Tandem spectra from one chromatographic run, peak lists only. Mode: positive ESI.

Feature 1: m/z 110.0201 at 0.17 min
87.004:100 96.009:13 77.999:8 88.004:7 56.965:5 79.018:5 67.055:4 83.061:4 94.029:3 72.937:3 105.003:3 88.023:3 97.010:2 68.050:2

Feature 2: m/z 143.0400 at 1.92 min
120.024:100 84.960:48 79.018:21 97.008:20 88.023:11 102.970:9 102.013:9 78.997:5 70.013:4 143.040:4 120.981:3 56.965:2 60.987:2 72.937:2

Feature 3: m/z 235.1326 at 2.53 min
235.135:100 57.070:57 179.070:46 217.122:18 161.060:16 73.029:7 176.117:6 176.081:6 189.128:5 152.948:5 170.943:5 93.070:5 95.086:4 81.070:3

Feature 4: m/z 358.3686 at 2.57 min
358.367:100 117.960:11 253.861:10 134.072:8 88.076:7 140.068:7 50.968:6

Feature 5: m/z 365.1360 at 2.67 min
365.137:100 95.085:11 214.847:7 57.070:6 145.133:5 328.987:5 94.977:5

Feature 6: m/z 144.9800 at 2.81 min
121.966:100 62.929:16 144.982:12 103.956:11 122.970:1

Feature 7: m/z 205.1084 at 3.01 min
113.964:100 131.974:44 154.990:19 205.108:15 163.098:8 72.937:7 164.082:5 116.053:4 164.094:2 187.100:2 122.071:2 124.087:2 188.081:2 90.947:1

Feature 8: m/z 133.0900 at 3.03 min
89.002:100 98.007:69 117.960:25 112.018:18 90.001:16 89.060:14 99.006:9 101.011:7 118.967:3 119.957:3 110.060:3 107.013:2 79.996:2 86.097:2

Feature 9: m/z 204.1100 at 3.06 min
113.964:100 131.974:39 204.113:19 154.990:18 187.098:13 162.102:12 163.099:12 163.086:4 122.071:3 72.937:3 186.102:3 162.066:3 121.076:2 164.094:2

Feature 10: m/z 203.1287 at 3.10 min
203.131:100 162.103:26 186.103:22 187.098:17 163.098:12 121.076:9 161.082:8 163.086:8 111.968:8 163.111:8 145.076:5 146.071:4 122.071:4 161.107:3

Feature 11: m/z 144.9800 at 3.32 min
121.966:100 62.929:16 103.956:13 144.982:12 120.965:2 122.970:2 85.040:1

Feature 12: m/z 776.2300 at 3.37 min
91.057:100 299.061:87 355.070:85 73.047:50 285.009:48 359.028:47 223.064:40 167.055:33 371.102:29 225.042:25 149.045:17 429.088:17 309.278:13 114.074:11

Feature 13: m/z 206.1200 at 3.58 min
115.964:100 133.975:36 156.991:12 184.001:10 58.066:9 116.053:9 165.114:8 165.991:7 116.972:5 164.119:5 148.087:4 189.091:4 149.060:2 124.087:2

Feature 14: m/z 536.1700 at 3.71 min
299.061:100 167.056:43 91.058:25 149.045:15 281.052:15 344.977:13 300.062:12 239.095:11 73.047:10 223.064:4 415.036:4 225.043:4 359.027:4 91.909:3

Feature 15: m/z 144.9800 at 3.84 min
121.966:100 62.929:17 144.982:12 103.955:11 120.965:3 122.971:1 80.940:1

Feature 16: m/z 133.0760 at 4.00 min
89.002:100 98.007:68 133.076:50 117.959:28 112.018:14 90.001:13 99.006:11 101.011:10 115.964:4 97.010:4 118.968:4 110.060:3 79.997:3 119.957:3

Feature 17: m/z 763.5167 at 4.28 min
101.071:100 59.061:30 60.045:11 102.074:2

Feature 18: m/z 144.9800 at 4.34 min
121.966:100 62.929:16 144.982:12 103.956:11 120.965:2

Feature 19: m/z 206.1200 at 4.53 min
115.964:100 133.975:34 184.002:11 156.991:11 165.991:8 58.066:8 165.114:7 116.053:5 189.091:4 116.972:4 148.087:4 164.118:4 163.098:4 149.060:3

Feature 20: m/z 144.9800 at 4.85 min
121.966:100 62.929:16 144.982:13 103.956:11 120.965:2 122.970:1

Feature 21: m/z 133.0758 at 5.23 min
89.002:100 98.007:68 133.076:48 117.960:24 90.001:20 88.004:10 112.018:10 99.006:9 110.060:6 101.011:6 118.967:6 97.010:3 107.012:3 119.957:3

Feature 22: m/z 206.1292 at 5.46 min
115.964:100 133.975:29 58.066:16 165.113:14 184.002:14 156.991:13 116.053:10 206.132:9 123.044:8 149.060:5 164.119:5 124.087:4 165.991:4 189.091:4

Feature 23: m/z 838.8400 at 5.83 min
226.952:100 158.964:52 90.977:38 362.927:18 430.913:11 294.939:2 227.955:1

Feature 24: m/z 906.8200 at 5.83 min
226.952:100 158.964:53 90.977:45 362.927:16 430.913:10 294.938:1 227.955:1

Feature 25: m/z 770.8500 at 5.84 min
226.952:100 158.964:59 90.977:48 362.926:14 430.913:4 294.938:3

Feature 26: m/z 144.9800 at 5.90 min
121.966:100 62.929:18 103.956:12 144.982:11 85.040:1 122.970:1 102.066:1 86.060:1

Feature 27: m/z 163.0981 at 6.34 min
100.024:100 118.035:32 163.098:28 82.014:17 140.030:17 121.958:12 123.040:10 140.973:6 141.051:5 139.982:3 80.931:2 139.969:2 113.964:1 122.071:1

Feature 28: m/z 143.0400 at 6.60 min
79.018:100 120.024:91 84.960:56 88.023:53 70.013:22 97.008:16 102.970:10 56.965:9 102.013:8 60.958:7 143.041:4 78.997:4 120.981:4 97.028:2

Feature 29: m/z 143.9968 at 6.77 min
84.960:100 122.019:66 120.024:39 79.018:29 102.970:18 88.023:16 97.008:12 120.981:6 70.013:6 56.965:4 121.966:4 78.997:4 102.013:3 143.997:2

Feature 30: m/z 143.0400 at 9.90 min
120.024:100 79.018:82 84.960:56 88.023:38 70.013:18 97.008:18 102.970:11 56.965:9 102.013:9 78.997:5 120.981:4 143.040:4 72.937:2 60.987:2

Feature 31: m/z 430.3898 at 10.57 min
311.294:100 98.984:49 430.393:21 312.298:4 208.953:4 330.099:3 251.030:3 272.059:3 57.070:2 69.035:2

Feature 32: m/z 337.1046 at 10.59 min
337.106:100 103.076:12 69.070:9 109.101:9 201.786:7 95.086:7 177.046:7 67.055:6 57.953:6

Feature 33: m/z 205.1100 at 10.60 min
113.964:100 131.974:46 154.990:16 72.937:8 90.948:3 114.967:2 205.108:1

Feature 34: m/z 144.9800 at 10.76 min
121.966:100 62.930:17 144.982:13 103.956:12 122.970:1

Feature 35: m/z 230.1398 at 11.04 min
230.144:100 148.087:32 165.962:22 189.114:11 172.087:9 190.097:9 118.949:8 188.119:7 149.082:7 188.093:5 202.157:5 148.826:5

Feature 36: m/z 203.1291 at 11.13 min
203.131:100 162.103:29 187.098:17 186.103:16 111.969:13 163.098:10 121.076:10 129.979:6 161.108:6 163.086:6 175.099:5 161.083:5 146.071:4 122.071:4

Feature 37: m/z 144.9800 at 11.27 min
121.966:100 62.929:18 144.982:13 103.956:11 120.965:2 122.971:1

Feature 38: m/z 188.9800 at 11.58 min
172.087:100 148.087:78 120.965:45 118.950:38 147.092:26 136.961:20 107.061:13 123.965:13 149.071:12 119.957:12 162.104:9 118.968:9 91.915:7 71.063:7

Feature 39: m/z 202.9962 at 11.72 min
161.108:100 162.103:89 186.103:84 107.991:47

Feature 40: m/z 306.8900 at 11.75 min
90.977:100 167.993:24 170.029:12 131.962:7 289.896:7 83.085:6 260.323:6

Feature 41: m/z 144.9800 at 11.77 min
121.966:100 62.929:18 144.982:12 103.956:11 120.965:3 122.970:1

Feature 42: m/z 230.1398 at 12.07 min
230.142:100 189.115:10 118.949:7 165.963:7 148.087:7 136.960:6 58.066:6 149.071:6 188.120:5 121.973:5 222.809:5 55.927:5 76.930:4

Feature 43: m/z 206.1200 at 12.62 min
115.964:100 133.975:28 184.002:14 156.991:11 165.114:8 165.992:7 58.066:6 116.053:4 164.118:4 116.972:4 123.044:3 148.087:2 124.087:2 163.098:2

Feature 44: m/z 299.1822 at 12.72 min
299.182:100 162.997:15 253.179:6 102.022:4 163.035:4 112.869:4 62.018:3 126.828:3

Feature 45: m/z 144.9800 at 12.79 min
121.966:100 62.929:18 144.982:13 103.956:11 120.965:2 122.970:1

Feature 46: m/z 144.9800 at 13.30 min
121.966:100 62.929:17 144.982:13 103.956:12 120.965:2

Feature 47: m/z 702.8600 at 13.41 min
226.952:100 90.977:61 158.964:54 570.825:6 384.010:5 691.301:5 214.891:5 295.125:5 147.024:4

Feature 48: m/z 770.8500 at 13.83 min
226.952:100 158.964:57 90.977:49 362.926:14 430.914:5 294.936:3 95.085:2 227.955:1

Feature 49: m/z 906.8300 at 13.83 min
226.952:100 158.964:54 90.977:40 362.927:16 430.912:10 294.939:3 283.019:3 227.955:1 216.922:1

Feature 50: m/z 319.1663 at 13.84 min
319.167:100 90.977:20 182.894:6 238.107:2 278.141:2 203.060:2 262.937:2 265.838:2

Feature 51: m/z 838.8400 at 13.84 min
226.952:100 158.964:50 90.977:35 362.926:14 430.914:9 294.938:3

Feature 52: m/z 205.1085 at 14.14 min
113.964:100 131.974:48 154.990:16 72.937:9 205.109:6 90.948:4 164.082:2 163.098:2 116.053:1

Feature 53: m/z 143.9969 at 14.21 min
79.018:100 88.023:32 70.013:27 56.965:12 84.960:6 121.966:4 102.034:2 60.958:2 61.008:2 91.028:2 81.014:2 80.016:1 102.970:1

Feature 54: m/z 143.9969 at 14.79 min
84.960:100 122.019:61 120.024:31 79.018:21 102.970:19 97.008:10 88.023:10 120.981:5 70.013:4 56.965:3 121.966:3 78.997:3 102.013:2 125.986:2

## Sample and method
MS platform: Q Exactive
Run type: blank
Method: C18 RP-UHPLC positive, Q Exactive
Title: cheese cultures - Jan 2018
